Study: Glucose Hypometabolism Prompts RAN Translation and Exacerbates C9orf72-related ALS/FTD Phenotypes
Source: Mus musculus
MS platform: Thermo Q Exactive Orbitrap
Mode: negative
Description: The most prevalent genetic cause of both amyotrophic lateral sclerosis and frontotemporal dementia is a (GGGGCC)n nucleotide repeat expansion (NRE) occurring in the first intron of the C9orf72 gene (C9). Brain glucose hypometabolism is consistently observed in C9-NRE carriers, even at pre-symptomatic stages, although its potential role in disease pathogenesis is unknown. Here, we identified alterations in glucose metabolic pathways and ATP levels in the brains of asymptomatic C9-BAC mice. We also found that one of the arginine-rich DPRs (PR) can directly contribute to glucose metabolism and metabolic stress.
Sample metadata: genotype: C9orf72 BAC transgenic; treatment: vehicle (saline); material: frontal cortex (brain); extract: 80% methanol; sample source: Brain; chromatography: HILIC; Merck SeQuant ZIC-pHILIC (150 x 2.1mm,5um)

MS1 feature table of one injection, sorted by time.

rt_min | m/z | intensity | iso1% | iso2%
13.65 | 373.100 | 1.8e4 | - | -
13.65 | 135.034 | 1.7e4 | - | -
13.65 | 89.007 | 1.5e4 | - | -
13.68 | 261.073 | 1.8e5 | - | -
13.68 | 127.004 | 6.2e4 | - | -
13.68 | 175.036 | 2.6e4 | - | -
13.68 | 135.026 | 1.8e4 | - | -
13.70 | 310.988 | 1.3e5 | - | -
13.70 | 544.921 | 2.6e4 | - | -
13.70 | 223.082 | 1.4e4 | - | -
13.70 | 186.077 | 1.4e4 | - | -
13.70 | 130.042 | 1.3e4 | - | -
13.70 | 421.075 | 1.3e4 | - | -
13.72 | 122.025 | 1.7e5 | 10 | -
13.72 | 466.943 | 7.6e4 | 29 | -
13.72 | 633.127 | 7.4e4 | 25 | -
13.72 | 176.020 | 2.8e4 | - | -
13.72 | 709.121 | 2.6e4 | - | -
13.72 | 199.969 | 2.2e4 | - | -
13.72 | 188.056 | 1.7e4 | - | -
13.72 | 731.104 | 1.7e4 | - | -
13.72 | 111.028 | 1.5e4 | - | -
13.74 | 387.969 | 5.6e4 | - | -
13.74 | 171.020 | 3.4e4 | - | -
13.74 | 309.992 | 3.2e4 | - | -
13.74 | 655.108 | 3.0e4 | - | -
13.74 | 200.056 | 2.6e4 | - | -
13.74 | 306.068 | 2.5e4 | - | -
13.74 | 163.004 | 2.2e4 | - | -
13.74 | 239.003 | 2.1e4 | - | -
13.74 | 677.090 | 1.4e4 | - | -
13.76 | 304.078 | 1.3e5 | - | -
13.76 | 272.000 | 6.8e4 | - | -
13.76 | 314.888 | 3.2e4 | - | -
13.76 | 465.946 | 1.9e4 | - | -
13.76 | 154.982 | 1.5e4 | - | -
13.76 | 316.980 | 1.5e4 | - | -
13.76 | 116.043 | 1.4e4 | - | -
13.76 | 434.875 | 1.4e4 | - | -
13.76 | 410.878 | 1.4e4 | - | -
